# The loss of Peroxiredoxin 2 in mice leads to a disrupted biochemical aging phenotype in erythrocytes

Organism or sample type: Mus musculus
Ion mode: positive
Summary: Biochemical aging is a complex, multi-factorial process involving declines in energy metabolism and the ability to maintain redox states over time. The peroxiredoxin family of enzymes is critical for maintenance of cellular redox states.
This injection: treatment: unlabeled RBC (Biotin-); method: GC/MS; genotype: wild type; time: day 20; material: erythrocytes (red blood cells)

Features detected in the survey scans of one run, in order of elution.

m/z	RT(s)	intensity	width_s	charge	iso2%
298.1	602	8.6e4	2	-	-
154.0	602	7.0e4	1	-	-
95.1	602	6.4e4	1	-	-
129.7	602	3.0e5	1	-	-
131.1	602	3.0e5	2	-	-
103.1	602	3.0e5	1	-	-
127.0	602	2.4e5	1	-	-
215.5	602	2.2e5	2	-	-
58.1	602	2.1e5	2	-	-
215.1	602	2.0e5	2	-	-
57.1	602	2.0e5	1	-	-
91.1	602	1.9e5	2	-	-
126.1	602	1.8e5	1	-	-
115.0	602	1.8e5	1	-	-
89.1	602	1.8e5	2	-	-
160.1	602	1.7e5	2	-	-
102.1	602	1.5e5	1	-	-
116.2	602	1.5e5	2	-	-
191.2	602	1.5e5	2	-	-
204.2	602	1.4e5	2	-	-
163.1	602	1.4e5	1	-	-
212.1	602	1.4e5	1	-	-
144.2	602	1.3e5	1	-	-
223.2	602	1.3e5	2	-	-
86.2	602	1.3e5	2	-	-
70.1	602	1.2e5	1	-	-
328.2	602	1.2e5	1	-	-
209.1	602	1.2e5	2	-	-
134.1	602	1.1e5	1	-	-
174.1	602	1.1e5	1	-	-
90.0	602	1.0e5	1	-	-
190.2	602	1.0e5	2	-	-
93.1	602	1.0e5	1	-	-
196.2	602	1.0e5	1	-	-
330.2	602	9.9e4	1	-	-
90.8	602	9.2e4	3	-	-
87.0	602	8.8e4	1	-	-
63.1	602	8.8e4	2	-	-
175.2	602	8.1e4	2	-	-
194.2	602	7.9e4	2	-	-
65.0	602	7.9e4	1	-	-
61.1	602	7.8e4	1	-	-
84.1	602	7.5e4	1	-	-
169.1	602	7.4e4	2	-	-
85.2	602	7.2e4	1	-	-
159.1	602	6.9e4	2	-	-
135.1	602	6.9e4	2	-	-
329.4	602	6.8e4	2	-	-
188.3	602	6.7e4	2	-	-
71.2	603	2.6e5	1	-	-
99.2	603	2.4e5	1	-	-
77.0	603	2.1e5	2	-	-
145.2	603	2.0e5	2	-	-
117.1	603	1.9e5	2	-	-
55.1	603	9.7e4	2	-	-
176.3	603	9.4e4	1	-	-
205.1	603	8.8e4	2	-	-
56.2	603	7.3e4	2	-	-
143.3	603	7.0e4	2	-	-
170.2	603	7.0e4	1	-	-
206.6	603	1.2e5	2	-	-
279.5	604	7.1e4	2	-	-
206.2	604	1.2e5	5	-	-
266.3	604	1.0e5	1	-	-
265.2	605	3.0e5	2	-	-
280.2	605	1.3e5	1	-	-
282.1	605	7.3e4	2	-	-
205.8	605	7.1e4	3	-	-
206.3	606	1.4e5	2	-	-
148.1	607	1.2e5	6	-	-
257.3	607	2.4e5	1	-	-
273.1	607	8.3e4	2	-	-
205.3	607	7.0e4	2	-	-
273.3	607	2.0e5	1	-	-
361.1	607	9.7e4	2	1	-
149.1	607	9.3e4	1	-	-
274.3	607	9.3e4	1	-	-
256.4	607	8.8e4	2	-	-
241.2	607	8.0e4	1	-	-
363.1	607	7.6e4	1	-	-
141.5	607	2.0e5	2	-	-
72.2	607	1.4e5	2	-	-
133.0	607	9.8e4	2	-	-
189.1	607	7.8e4	1	1	-
218.1	607	7.3e4	3	-	-
204.3	607	6.9e4	2	-	-
59.1	607	6.5e4	3	-	-
259.2	607	6.5e4	1	1	-
174.1	608	3.2e5	1	1	14
216.2	608	1.0e5	1	-	-
146.2	608	8.5e4	3	-	-
174.4	608	1.5e5	3	-	-
206.5	608	1.3e5	3	-	-
200.3	608	1.1e5	1	-	-
214.1	608	9.5e4	1	-	-
217.2	608	8.6e4	2	-	-
130.2	608	8.1e4	1	-	-
256.2	610	2.0e5	1	-	-
142.1	610	9.0e4	1	-	-
157.3	610	1.8e5	1	-	-
